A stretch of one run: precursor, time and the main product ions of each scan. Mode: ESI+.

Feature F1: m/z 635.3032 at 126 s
341.181 | 100.0 / 244.128 | 80.9 / 215.139 | 38.7 / 328.163 | 23.8 / 181.096 | 23.3 / 244.166 | 23.1 / 187.071 | 21.1 / 392.163 | 20.4 / 286.175 | 20.0 / 300.154 | 18.2 / 342.186 | 16.9 / 245.096 | 15.8 / 129.103 | 15.7 / 229.117 | 15.2 / 267.115 | 15.1 / 571.316 | 14.8 / 136.076 | 12.7 / 292.129 | 11.1 / 203.107 | 11.1 / 245.130 | 10.9 / 345.188 | 10.6 / 195.113 | 10.3 / 147.076 | 10.3 / 350.137 | 9.9 / 228.105 | 9.9 / 183.150 | 9.5 / 201.124 | 9.1 / 391.232 | 9.1 / 272.158 | 9.0 / 211.144 | 8.8 / 227.106 | 8.7 / 217.083 | 8.7 / 209.091 | 8.6 / 343.192 | 8.5 / 393.171 | 8.2 / 326.170 | 8.1

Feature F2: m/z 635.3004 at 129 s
341.181 | 100.0 / 244.129 | 78.5 / 181.096 | 20.7 / 392.161 | 18.0 / 244.164 | 16.9 / 342.184 | 16.3 / 328.162 | 15.4 / 136.076 | 14.0 / 267.114 | 13.0 / 215.139 | 11.9 / 286.175 | 11.9 / 391.232 | 11.2 / 245.130 | 11.0 / 292.127 | 10.6 / 147.077 | 10.0 / 245.097 | 9.9 / 571.320 | 8.4 / 209.094 | 8.4 / 129.102 | 8.1 / 213.121 | 7.7 / 147.113 | 6.8 / 227.105 | 6.6 / 183.147 | 6.2 / 203.107 | 6.2 / 173.127 | 5.9 / 201.121 | 5.9 / 393.165 | 5.7 / 171.114 | 5.6 / 300.164 | 5.5 / 343.190 | 5.5 / 226.117 | 5.4 / 231.114 | 5.2 / 292.169 | 5.1 / 245.167 | 5.0 / 195.113 | 4.8 / 86.098 | 4.8

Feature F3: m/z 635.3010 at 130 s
341.181 | 100.0 / 244.129 | 90.9 / 244.164 | 33.6 / 215.139 | 23.5 / 392.164 | 22.6 / 181.098 | 20.6 / 328.165 | 20.1 / 136.076 | 19.7 / 245.094 | 19.1 / 245.130 | 16.7 / 342.184 | 15.1 / 267.114 | 14.9 / 203.116 | 14.1 / 147.076 | 13.7 / 571.321 | 13.1 / 129.102 | 11.4 / 292.130 | 11.0 / 391.231 | 10.5 / 197.128 | 10.4 / 195.112 | 9.9 / 213.125 | 9.8 / 147.112 | 9.5 / 393.164 | 9.2 / 295.110 | 8.5 / 226.155 | 7.9 / 120.081 | 7.2 / 300.131 | 6.7 / 201.122 | 6.2 / 310.152 | 6.1 / 572.321 | 6.0 / 329.166 | 5.9 / 209.093 | 5.6 / 130.050 | 5.5 / 343.192 | 5.4 / 229.118 | 5.2 / 217.095 | 5.1

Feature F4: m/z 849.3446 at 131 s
229.154 | 100.0 / 475.166 | 23.2 / 849.344 | 22.1 / 262.103 | 19.9 / 245.077 | 19.1 / 588.245 | 16.1 / 230.156 | 15.4 / 346.124 | 15.1 / 358.159 | 14.5 / 244.127 | 12.5 / 231.100 | 10.9 / 242.149 | 9.9 / 716.309 | 9.5 / 717.304 | 9.4 / 244.091 | 8.0 / 622.020 | 7.8 / 203.103 | 7.7 / 570.236 | 7.7 / 375.185 | 7.6 / 230.112 | 7.6 / 847.282 | 7.2 / 560.252 | 6.9 / 749.317 | 6.9 / 457.155 | 6.6 / 476.173 | 6.6 / 217.116 | 6.5 / 474.186 | 6.2 / 447.170 | 5.6 / 831.334 | 5.4 / 276.128 | 5.3 / 605.281 | 5.3 / 299.145 | 5.1 / 374.123 | 4.8 / 353.178 | 4.5 / 86.097 | 4.5 / 215.141 | 4.5

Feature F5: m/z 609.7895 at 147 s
215.140 | 100.0 / 244.166 | 27.8 / 216.142 | 11.9 / 217.134 | 11.9 / 488.285 | 9.1 / 277.086 | 8.8 / 196.061 | 8.2 / 213.087 | 6.8 / 195.077 | 4.8 / 259.075 | 4.6 / 169.133 | 4.2 / 147.113 | 4.0 / 167.081 | 4.0 / 245.167 | 4.0 / 226.155 | 3.9 / 338.133 | 3.1 / 129.102 | 3.1

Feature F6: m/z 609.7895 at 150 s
215.140 | 100.0 / 244.165 | 40.3 / 217.131 | 21.8 / 229.119 | 16.7 / 181.098 | 15.7 / 488.284 | 14.1 / 277.084 | 13.7 / 196.060 | 11.4 / 129.102 | 10.7 / 216.143 | 10.5 / 183.114 | 10.4 / 226.154 | 10.1 / 259.074 | 9.9 / 245.129 | 8.8 / 213.087 | 8.7 / 167.082 | 8.4 / 244.130 | 8.3 / 292.130 | 8.3 / 169.134 | 8.0 / 338.134 | 6.8 / 209.093 | 6.6 / 110.071 | 6.3 / 195.076 | 5.7 / 102.055 | 5.7 / 314.172 | 5.1 / 227.111 | 4.9 / 203.102 | 4.8 / 409.210 | 4.3 / 247.128 | 4.2 / 230.118 | 4.1 / 245.169 | 4.0 / 489.288 | 3.9 / 201.125 | 3.9 / 218.136 | 3.8 / 311.145 | 3.8 / 199.110 | 3.7

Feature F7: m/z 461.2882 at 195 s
263.140 | 100.0 / 360.194 | 64.0 / 169.134 | 25.2 / 361.196 | 22.5 / 264.143 | 21.1 / 197.129 | 15.7 / 223.156 | 9.6 / 110.072 | 9.6 / 126.055 | 8.3 / 251.151 | 5.9 / 195.114 | 5.8 / 98.061 | 5.7 / 178.135 | 4.8 / 170.136 | 4.1 / 362.199 | 4.0 / 166.087 | 4.0 / 198.131 | 3.7 / 183.149 | 3.2 / 213.125 | 3.2

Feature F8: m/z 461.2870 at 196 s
263.140 | 100.0 / 360.192 | 56.8 / 169.134 | 21.9 / 264.142 | 18.7 / 361.195 | 15.3 / 197.129 | 14.5 / 110.072 | 8.8 / 126.055 | 8.1 / 223.156 | 6.2 / 98.061 | 6.2 / 195.112 | 5.3 / 251.150 | 4.0 / 362.197 | 3.5 / 170.138 | 3.5 / 183.151 | 3.4 / 167.119 | 3.0 / 178.133 | 3.0

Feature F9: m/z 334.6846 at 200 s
201.124 | 100.0 / 167.082 | 63.9 / 156.103 | 51.9 / 212.104 | 46.4 / 229.155 | 37.9 / 184.107 | 31.2 / 125.072 | 25.8 / 195.077 | 23.8 / 141.103 | 22.3 / 239.139 | 20.1 / 309.145 | 18.6 / 86.097 | 16.1 / 202.127 | 12.0 / 183.150 | 9.4 / 139.088 | 8.9 / 183.113 | 8.6 / 263.140 | 8.2 / 166.087 | 7.9 / 267.132 | 7.5 / 150.056 | 7.4 / 264.135 | 6.6 / 157.106 | 6.2 / 98.024 | 5.7 / 230.158 | 5.6 / 110.024 | 5.6 / 138.092 | 5.5 / 310.147 | 5.0 / 153.066 | 5.0 / 96.080 | 5.0 / 122.060 | 4.8 / 142.086 | 4.5 / 88.040 | 4.5 / 168.083 | 4.5 / 178.050 | 4.0 / 229.118 | 4.0 / 113.108 | 3.7

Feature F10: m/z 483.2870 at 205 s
215.140 | 100.0 / 183.149 | 32.0 / 211.144 | 25.2 / 308.196 | 16.9 / 216.142 | 11.9 / 391.233 | 11.7 / 409.243 | 10.1 / 195.112 | 8.9 / 294.179 | 8.8 / 229.154 | 6.9 / 126.055 | 6.8 / 86.097 | 6.4 / 312.192 | 6.3 / 169.134 | 6.1 / 426.271 | 5.9 / 365.220 | 5.1 / 98.061 | 5.0 / 316.186 | 4.7 / 167.118 | 4.7 / 230.112 | 4.6 / 212.103 | 4.5 / 155.082 | 4.3 / 129.103 | 4.2 / 212.147 | 4.1 / 167.082 | 4.1 / 309.200 | 3.8 / 184.153 | 3.7 / 101.071 | 3.6 / 421.283 | 3.5 / 440.250 | 3.3 / 126.092 | 3.2 / 280.203 | 3.2 / 392.235 | 3.0

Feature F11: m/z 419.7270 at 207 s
155.082 | 100.0 / 230.114 | 73.9 / 183.150 | 58.8 / 217.134 | 51.1 / 337.224 | 34.1 / 245.128 | 31.0 / 213.087 | 30.1 / 252.135 | 23.7 / 399.203 | 18.2 / 240.171 | 17.4 / 127.087 | 16.7 / 365.219 | 12.3 / 120.081 | 11.1 / 133.061 | 10.2 / 156.085 | 7.9 / 184.152 | 7.0 / 218.137 | 6.7 / 231.117 | 6.4 / 338.226 | 6.1 / 302.150 | 6.1 / 285.196 | 5.0 / 371.209 | 5.0 / 224.140 | 4.9 / 138.128 | 4.5 / 253.137 | 4.2 / 246.131 | 4.1 / 257.129 | 3.9 / 400.205 | 3.9 / 349.186 | 3.8 / 211.145 | 3.4 / 188.144 | 3.2 / 314.186 | 3.0

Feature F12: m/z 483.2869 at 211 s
215.140 | 100.0 / 211.144 | 30.3 / 183.150 | 27.7 / 308.196 | 15.6 / 216.142 | 13.2 / 391.234 | 9.7 / 409.244 | 9.5 / 195.113 | 9.1 / 294.180 | 8.8 / 312.191 | 8.3 / 167.118 | 6.6 / 126.055 | 6.5 / 86.097 | 6.2 / 426.269 | 5.8 / 230.114 | 5.7 / 98.060 | 5.3 / 169.134 | 5.2 / 212.102 | 4.8 / 126.092 | 4.7 / 316.186 | 4.6 / 184.151 | 4.6 / 309.197 | 4.3 / 167.082 | 4.0 / 313.149 | 3.7 / 393.281 | 3.6 / 440.248 | 3.5 / 280.201 | 3.5 / 365.220 | 3.5 / 199.106 | 3.2 / 195.078 | 3.2 / 185.091 | 3.1 / 212.145 | 3.1 / 101.072 | 3.1 / 229.154 | 3.1 / 181.099 | 3.0

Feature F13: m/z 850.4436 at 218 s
850.443 | 100.0 / 257.128 | 90.4 / 621.339 | 56.5 / 201.139 | 42.0 / 230.114 | 41.7 / 229.134 | 39.8 / 411.202 | 39.2 / 593.342 | 35.5 / 349.223 | 27.9 / 622.339 | 23.1 / 132.080 | 17.0 / 258.131 | 15.9 / 377.217 | 15.8 / 244.129 | 14.3 / 245.127 | 13.5 / 341.181 | 13.4 / 594.345 | 12.8 / 360.191 | 12.6 / 344.182 | 12.3 / 412.205 | 12.1 / 394.160 | 12.0 / 183.148 | 11.8 / 440.249 | 11.1 / 326.206 | 10.1 / 606.321 | 9.7 / 215.139 | 9.7 / 508.251 | 8.9 / 211.144 | 8.4 / 833.415 | 8.4 / 217.132 | 8.3 / 383.228 | 8.3 / 212.104 | 7.9 / 226.120 | 7.8 / 356.214 | 7.4 / 197.128 | 7.3 / 444.243 | 7.1

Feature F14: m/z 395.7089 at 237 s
136.075 | 100.0 / 217.133 | 87.3 / 245.127 | 70.0 / 233.129 | 48.9 / 110.072 | 47.9 / 155.081 | 46.1 / 120.082 | 43.1 / 261.124 | 36.0 / 229.154 | 32.3 / 183.147 | 27.7 / 116.071 | 25.5 / 185.073 | 14.8 / 302.145 | 13.6 / 119.050 | 12.5 / 127.086 | 12.3 / 390.183 | 12.0 / 348.168 | 10.3 / 182.079 | 10.1 / 178.133 | 9.5 / 223.153 | 9.5 / 387.205 | 9.5 / 251.151 | 9.4 / 183.095 | 9.2 / 286.176 | 8.9 / 234.127 | 8.6 / 350.213 | 8.4 / 103.054 | 8.3 / 230.153 | 8.3 / 252.146 | 8.3 / 130.089 | 8.1 / 233.095 | 8.0 / 246.136 | 7.6 / 218.137 | 7.5 / 318.141 | 7.3 / 167.067 | 7.2 / 169.132 | 7.2

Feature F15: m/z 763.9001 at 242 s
244.130 | 100.0 / 245.131 | 19.5 / 147.077 | 17.8 / 337.223 | 14.5 / 365.218 | 14.2 / 326.207 | 11.2 / 229.156 | 11.0 / 656.325 | 10.3 / 217.135 | 10.0 / 230.115 | 9.4 / 263.138 | 9.0 / 183.150 | 8.4 / 227.102 | 8.2 / 213.088 | 6.5 / 155.082 | 6.4 / 211.143 | 6.1 / 235.145 | 5.6 / 538.358 | 5.4 / 357.211 | 5.4 / 609.341 | 5.2 / 657.326 | 5.0 / 360.191 | 5.0 / 252.133 | 4.7 / 338.228 | 4.5 / 246.133 | 4.4 / 383.228 | 4.3 / 413.206 | 4.3 / 577.298 | 3.7 / 136.076 | 3.6 / 230.156 | 3.6 / 240.170 | 3.3 / 395.193 | 3.3 / 300.121 | 3.3 / 215.140 | 3.3 / 510.255 | 3.2

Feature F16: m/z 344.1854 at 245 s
110.073 | 100.0 / 120.081 | 31.5 / 244.173 | 30.0 / 129.105 | 20.9 / 84.082 | 20.8 / 288.154 | 18.7 / 217.139 | 15.7 / 341.185 | 15.0 / 147.117 | 14.4 / 195.117 | 13.9 / 209.133 | 13.4 / 223.158 | 13.3 / 168.103 | 13.0 / 233.130 | 11.8 / 296.164 | 11.7 / 205.101 | 11.6 / 93.047 | 11.0 / 161.109 | 10.7 / 175.104 | 10.7 / 266.168 | 10.1 / 130.071 | 9.9 / 226.152 | 9.8 / 130.088 | 9.3 / 223.181 | 9.2 / 280.071 | 9.2 / 104.064 | 9.0 / 241.120 | 9.0 / 139.089 | 8.8 / 199.106 | 8.7 / 111.076 | 8.5 / 212.124 | 8.3 / 278.149 | 7.8 / 313.188 | 7.8 / 167.081 | 7.8 / 86.100 | 7.7 / 248.157 | 7.7

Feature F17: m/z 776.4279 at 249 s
245.115 | 100.0 / 583.326 | 29.3 / 230.115 | 21.3 / 725.422 | 16.3 / 455.267 | 16.2 / 197.129 | 16.0 / 296.198 | 15.4 / 342.184 | 12.6 / 246.118 | 12.6 / 331.162 | 12.6 / 707.410 | 11.6 / 584.329 | 10.3 / 169.134 | 8.1 / 395.267 | 7.4 / 472.292 | 7.4 / 626.354 | 7.2 / 608.343 | 6.4 / 726.424 | 6.3 / 355.163 | 6.2 / 119.083 | 5.9 / 298.177 | 5.5 / 397.245 | 5.4 / 217.135 | 5.2 / 120.083 | 5.1 / 101.071 | 4.7 / 229.156 | 4.6 / 430.231 | 4.6 / 427.272 | 4.5 / 555.331 | 4.5 / 148.061 | 4.4 / 181.098 | 4.4 / 209.094 | 4.4 / 496.315 | 4.3 / 527.284 | 4.2 / 242.151 | 4.1 / 486.273 | 3.8

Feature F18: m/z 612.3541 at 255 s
199.144 | 100.0 / 171.149 | 81.1 / 344.181 | 58.4 / 583.323 | 56.1 / 342.181 | 50.8 / 227.103 | 48.4 / 199.108 | 43.9 / 455.264 | 40.6 / 245.119 | 30.8 / 120.081 | 28.1 / 197.128 | 27.5 / 217.133 | 26.2 / 229.118 | 22.9 / 584.325 | 22.9 / 427.267 | 20.7 / 555.328 | 18.1 / 472.289 | 17.1 / 195.112 | 17.0 / 296.196 | 16.9 / 169.133 | 16.8 / 358.213 | 16.5 / 200.146 | 14.8 / 345.185 | 14.2 / 456.266 | 13.1 / 395.262 | 11.5 / 486.269 | 11.3 / 298.211 | 10.6 / 343.183 | 10.3 / 247.129 | 9.7 / 181.097 | 9.6 / 230.118 | 9.5 / 209.092 | 9.0 / 229.154 | 8.7 / 326.169 | 8.5 / 201.123 | 8.2 / 183.113 | 8.0

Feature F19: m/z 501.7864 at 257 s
229.155 | 100.0 / 185.165 | 54.9 / 136.076 | 54.6 / 217.133 | 50.3 / 155.081 | 48.5 / 245.128 | 39.2 / 383.229 | 32.6 / 213.160 | 25.5 / 286.175 | 24.1 / 120.081 | 19.6 / 183.149 | 16.9 / 399.201 | 15.3 / 230.158 | 14.3 / 233.128 | 14.2 / 86.097 | 13.7 / 127.087 | 13.5 / 261.122 | 13.1 / 246.131 | 8.8 / 302.148 | 7.9 / 211.145 | 7.4 / 240.170 | 6.6 / 186.167 | 6.4 / 337.224 | 6.4 / 235.143 | 6.3 / 384.230 | 6.3 / 137.079 | 6.1 / 408.189 | 5.8 / 214.163 | 5.8 / 287.177 | 5.5 / 318.145 | 5.4 / 218.138 | 5.4 / 376.225 | 5.1 / 268.165 | 4.9 / 371.206 | 4.8 / 342.183 | 4.7 / 287.210 | 4.5

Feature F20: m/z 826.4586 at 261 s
344.181 | 100.0 / 230.113 | 69.3 / 725.415 | 48.7 / 227.102 | 48.1 / 583.322 | 46.0 / 199.107 | 40.4 / 296.196 | 37.4 / 229.154 | 36.8 / 244.130 | 29.4 / 331.160 | 27.4 / 584.326 | 26.9 / 326.206 | 24.9 / 345.181 | 19.1 / 197.129 | 19.1 / 395.265 | 19.1 / 360.189 | 18.8 / 626.352 | 17.4 / 707.408 | 17.4 / 455.264 | 16.9 / 726.419 | 16.7 / 245.122 | 16.5 / 217.132 | 16.3 / 263.137 | 15.5 / 247.128 | 14.7 / 342.179 | 14.6 / 116.069 | 13.9 / 215.136 | 13.4 / 608.335 | 13.2 / 326.171 | 13.0 / 212.103 | 12.8 / 183.149 | 11.9 / 230.158 | 11.9 / 627.350 | 11.9 / 708.402 | 11.9 / 229.117 | 11.7 / 365.214 | 11.3

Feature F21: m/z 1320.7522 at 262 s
1320.755 | 100.0 / 926.496 | 67.4 / 927.500 | 33.8 / 583.323 | 24.5 / 977.579 | 24.5 / 296.197 | 17.5 / 978.586 | 14.1 / 849.517 | 14.0 / 928.501 | 12.8 / 395.263 | 11.6 / 342.180 | 10.7 / 455.264 | 10.3 / 584.321 | 8.1 / 850.526 | 7.8 / 492.318 | 7.7 / 736.436 | 7.7 / 197.129 | 6.9 / 1025.564 | 6.2 / 979.579 | 5.9 / 486.262 | 5.6 / 737.436 | 5.4 / 344.180 | 5.4 / 829.435 | 5.1 / 1026.567 | 5.1 / 230.113 | 4.9 / 245.119 | 4.9 / 827.422 | 4.7 / 297.197 | 4.7 / 367.271 | 4.6 / 169.135 | 4.4 / 383.224 | 4.3 / 326.203 | 4.2 / 472.240 | 4.0 / 682.390 | 4.0 / 217.135 | 4.0 / 683.388 | 4.0

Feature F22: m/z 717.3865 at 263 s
245.113 | 100.0 / 409.207 | 49.0 / 169.134 | 40.9 / 583.323 | 38.3 / 508.275 | 36.0 / 381.213 | 31.2 / 310.139 | 28.7 / 342.180 | 19.7 / 455.264 | 19.4 / 197.129 | 15.0 / 410.210 | 14.0 / 584.325 | 13.6 / 480.280 | 12.9 / 246.117 | 10.8 / 120.081 | 10.4 / 292.129 | 10.3 / 427.269 | 9.0 / 509.277 | 8.8 / 217.133 | 8.5 / 607.344 | 8.2 / 472.290 | 8.2 / 296.196 | 7.2 / 355.160 | 7.1 / 682.389 | 6.9 / 268.201 | 6.7 / 555.329 | 6.3 / 456.267 | 6.2 / 358.212 | 6.0 / 382.215 | 5.6 / 486.269 | 5.4 / 229.154 | 5.3 / 195.112 | 5.1 / 311.141 | 4.9 / 148.060 | 4.9 / 343.185 | 4.8 / 266.114 | 4.1

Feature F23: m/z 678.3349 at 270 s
325.140 | 100.0 / 183.149 | 71.5 / 211.144 | 63.7 / 353.135 | 56.5 / 326.206 | 28.7 / 326.143 | 24.8 / 258.062 | 21.2 / 229.154 | 13.0 / 450.186 | 11.7 / 354.138 | 10.9 / 116.071 | 10.8 / 240.051 | 8.3 / 184.152 | 7.8 / 212.148 | 7.3 / 327.210 | 6.7 / 563.271 | 6.5 / 230.114 | 3.3 / 259.065 | 3.1 / 451.188 | 3.1 / 678.327 | 3.0

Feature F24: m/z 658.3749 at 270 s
245.113 | 100.0 / 583.321 | 33.0 / 455.264 | 23.7 / 342.181 | 23.2 / 229.155 | 18.5 / 169.133 | 16.8 / 183.150 | 14.8 / 217.132 | 14.5 / 120.082 | 14.2 / 211.143 | 14.0 / 584.324 | 13.2 / 195.112 | 12.6 / 126.055 | 11.7 / 246.120 | 11.6 / 472.291 | 10.4 / 427.270 | 9.7 / 197.127 | 9.6 / 456.268 | 8.7 / 486.271 | 8.5 / 110.072 | 8.1 / 181.094 | 8.0 / 638.348 | 7.7 / 209.092 | 7.4 / 537.306 | 7.2 / 409.245 | 7.2 / 296.195 | 7.0 / 227.105 | 6.9 / 441.247 | 6.9 / 620.339 | 6.7 / 314.183 | 6.5 / 639.358 | 6.4 / 215.138 | 6.3 / 230.110 | 6.2 / 308.194 | 6.1 / 343.184 | 6.1 / 198.127 | 6.1

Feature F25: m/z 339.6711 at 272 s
325.139 | 100.0 / 167.061 | 85.2 / 258.063 | 79.8 / 185.071 | 69.5 / 116.070 | 45.6 / 213.065 | 39.0 / 240.049 | 24.7 / 195.055 | 23.5 / 296.101 | 19.8 / 231.126 | 15.5 / 212.056 | 14.3 / 326.143 | 13.6 / 259.063 | 10.3 / 199.087 | 9.8 / 311.128 | 7.7 / 212.084 | 7.7 / 257.078 | 7.6 / 255.098 | 7.3 / 181.078 | 7.1 / 140.051 | 7.1 / 230.062 | 7.0 / 283.092 | 6.4 / 181.101 | 6.0 / 110.070 | 5.9 / 186.072 | 5.7 / 95.026 | 5.7 / 294.164 | 5.5 / 324.099 | 5.3 / 269.076 | 4.6 / 194.122 | 4.5 / 139.087 | 4.4 / 154.158 | 4.3 / 186.103 | 4.3 / 246.046 | 4.2 / 148.110 | 4.0 / 227.084 | 4.0

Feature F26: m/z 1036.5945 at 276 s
344.181 | 100.0 / 227.102 | 30.2 / 583.323 | 27.3 / 926.494 | 25.6 / 345.184 | 21.4 / 199.108 | 12.7 / 927.498 | 12.4 / 342.180 | 8.9 / 531.275 | 8.5 / 229.116 | 7.2 / 472.239 | 7.0 / 455.263 | 6.7 / 584.326 | 6.4 / 638.349 | 5.4 / 326.170 | 5.0 / 247.128 | 4.8 / 751.435 | 4.8 / 455.217 | 4.5 / 228.105 | 4.3 / 245.118 | 3.9 / 456.270 | 3.8 / 1032.608 | 3.7 / 473.243 | 3.7 / 346.187 | 3.7 / 928.501 | 3.6 / 355.161 | 3.3 / 472.287 | 3.3 / 454.231 | 3.3 / 585.324 | 3.3

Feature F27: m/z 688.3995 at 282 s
211.144 | 100.0 / 250.118 | 88.9 / 183.148 | 63.2 / 344.179 | 60.4 / 363.201 | 49.4 / 229.154 | 48.3 / 342.179 | 44.3 / 583.318 | 42.1 / 326.209 | 38.5 / 222.125 | 28.8 / 116.072 | 26.4 / 638.350 | 26.4 / 245.121 | 26.1 / 455.264 | 25.0 / 227.103 | 25.0 / 573.337 | 24.6 / 686.363 | 21.4 / 688.407 | 20.7 / 251.122 | 20.7 / 335.204 | 20.6 / 316.147 | 20.1 / 129.102 | 19.2 / 545.338 | 19.2 / 212.145 | 19.1 / 460.254 | 18.9 / 429.222 | 18.6 / 195.113 | 17.7 / 427.263 | 17.6 / 136.072 | 15.7 / 685.359 | 15.4 / 217.135 | 15.3 / 230.113 | 15.3 / 331.145 | 15.0 / 332.137 | 14.9 / 229.114 | 14.8 / 230.155 | 14.8

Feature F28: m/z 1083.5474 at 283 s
1083.546 | 100.0 / 365.218 | 23.4 / 337.224 | 20.4 / 609.337 | 16.2 / 366.225 | 10.7 / 230.114 | 10.1 / 676.368 | 10.1 / 475.218 | 9.6 / 229.157 | 9.4 / 326.206 | 9.3 / 719.335 | 9.2 / 1055.554 | 8.8 / 1056.548 | 7.9 / 577.288 | 7.4 / 720.336 | 7.2 / 344.184 | 6.8 / 183.149 | 6.5 / 244.131 | 6.2 / 217.133 | 6.2 / 583.323 | 6.1 / 839.434 | 5.8 / 312.160 | 5.3 / 429.209 | 5.1 / 772.408 | 5.1 / 360.191 | 5.1 / 455.255 | 4.9 / 155.079 | 4.9 / 383.226 | 4.8 / 621.351 | 4.7 / 211.141 | 4.6 / 399.198 | 4.6 / 657.338 | 4.4 / 474.245 | 4.2 / 927.494 | 4.1 / 1054.579 | 4.1 / 229.120 | 4.0

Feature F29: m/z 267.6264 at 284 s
167.060 | 100.0 / 185.071 | 64.5 / 110.072 | 57.3 / 140.050 | 28.0 / 168.062 | 10.4 / 213.066 | 10.1 / 195.055 | 8.4 / 186.073 | 7.4 / 93.046 | 7.3 / 83.062 | 6.3 / 223.154 | 6.1 / 209.100 | 5.7 / 194.067 | 5.5 / 111.071 | 5.1 / 223.089 | 5.1 / 120.079 | 4.7 / 178.135 | 4.4 / 212.081 | 4.3 / 262.135 | 4.3 / 227.112 | 4.1 / 147.108 | 4.1 / 234.119 | 4.1 / 148.115 | 4.0 / 122.070 | 3.8 / 162.075 | 3.7 / 162.103 | 3.3 / 187.074 | 3.3

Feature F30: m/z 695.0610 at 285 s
229.152 | 100.0 / 199.180 | 83.0 / 673.381 | 66.8 / 360.194 | 61.9 / 129.102 | 59.0 / 503.275 | 55.9 / 227.174 | 49.6 / 315.165 | 49.6 / 204.134 | 45.4 / 211.143 | 45.4 / 171.110 | 45.2 / 245.114 | 44.1 / 86.096 | 41.0 / 574.322 | 40.4 / 341.217 | 38.7 / 244.128 | 37.1 / 183.146 | 35.8 / 326.199 | 35.3 / 432.243 | 35.2 / 120.081 | 34.8 / 129.067 | 34.5 / 333.175 | 34.2 / 217.127 | 32.3 / 197.128 | 29.5 / 439.279 | 28.5 / 427.267 | 28.2 / 187.108 | 27.9 / 342.180 | 27.6 / 340.172 | 27.4 / 688.348 | 26.2 / 213.121 | 26.1 / 240.104 | 25.4 / 215.135 | 25.0 / 200.104 | 24.0 / 392.181 | 23.5 / 242.151 | 23.0

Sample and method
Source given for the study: environmental samples
Instrument: maXis
Preparation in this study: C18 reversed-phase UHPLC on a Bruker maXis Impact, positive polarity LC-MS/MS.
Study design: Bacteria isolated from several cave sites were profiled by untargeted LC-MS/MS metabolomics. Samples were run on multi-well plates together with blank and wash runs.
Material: bacterial isolate
Setting: cave
Project: Cave Bacteria Metabolic Profiling
